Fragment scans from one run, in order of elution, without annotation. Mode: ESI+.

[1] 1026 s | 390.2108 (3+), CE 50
228.423, int 1.000
228.391, int 0.094
262.503, int 0.052

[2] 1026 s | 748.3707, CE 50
228.409, int 1.000
632.404, int 0.258
213.857, int 0.256
82.465, int 0.251
94.535, int 0.247
294.571, int 0.237
155.038, int 0.228

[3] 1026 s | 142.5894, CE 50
84.081, int 1.000
70.065, int 0.887
55.799, int 0.764
58.751, int 0.697
92.709, int 0.673

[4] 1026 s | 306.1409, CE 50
178.059, int 1.000
169.095, int 0.218
280.163, int 0.144
152.067, int 0.121
151.084, int 0.109
235.138, int 0.088
56.993, int 0.077
304.328, int 0.073
234.080, int 0.071
127.094, int 0.070
133.038, int 0.070
73.071, int 0.065
85.120, int 0.058

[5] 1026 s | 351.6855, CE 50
70.065, int 1.000
86.060, int 0.597
230.745, int 0.450
124.088, int 0.396

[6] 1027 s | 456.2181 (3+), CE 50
228.406, int 1.000
228.438, int 0.362
458.243, int 0.083
194.426, int 0.077
297.542, int 0.074

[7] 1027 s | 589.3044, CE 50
280.161, int 1.000
70.065, int 0.466
233.124, int 0.391
152.066, int 0.326
321.348, int 0.325
128.053, int 0.323
391.073, int 0.308
285.131, int 0.287

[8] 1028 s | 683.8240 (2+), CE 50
228.417, int 1.000
517.746, int 0.180
485.748, int 0.164
143.081, int 0.158
822.988, int 0.135
665.824, int 0.133
175.917, int 0.119

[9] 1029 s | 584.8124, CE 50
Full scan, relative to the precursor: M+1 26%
70.065, int 1.000
84.081, int 0.367
187.107, int 0.200
129.103, int 0.187

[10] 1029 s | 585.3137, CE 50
70.065, int 1.000
228.432, int 0.518
228.377, int 0.447
86.060, int 0.301
84.081, int 0.243
196.453, int 0.210
150.396, int 0.189

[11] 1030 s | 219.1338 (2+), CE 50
228.418, int 1.000
74.060, int 0.804
86.096, int 0.479
60.044, int 0.454
72.081, int 0.339
132.102, int 0.264
173.129, int 0.157
51.795, int 0.149
85.026, int 0.144
193.780, int 0.139
123.371, int 0.135
200.826, int 0.133
56.888, int 0.130
202.927, int 0.127
85.340, int 0.115

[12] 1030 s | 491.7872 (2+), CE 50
228.410, int 1.000
110.071, int 0.544
197.129, int 0.252
369.220, int 0.236
355.223, int 0.152
411.762, int 0.144
369.724, int 0.143
616.634, int 0.096
233.556, int 0.094

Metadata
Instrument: Thermo Orbitrap Exploris 240
Run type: pooled QC
This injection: material: Bacterial cells
Data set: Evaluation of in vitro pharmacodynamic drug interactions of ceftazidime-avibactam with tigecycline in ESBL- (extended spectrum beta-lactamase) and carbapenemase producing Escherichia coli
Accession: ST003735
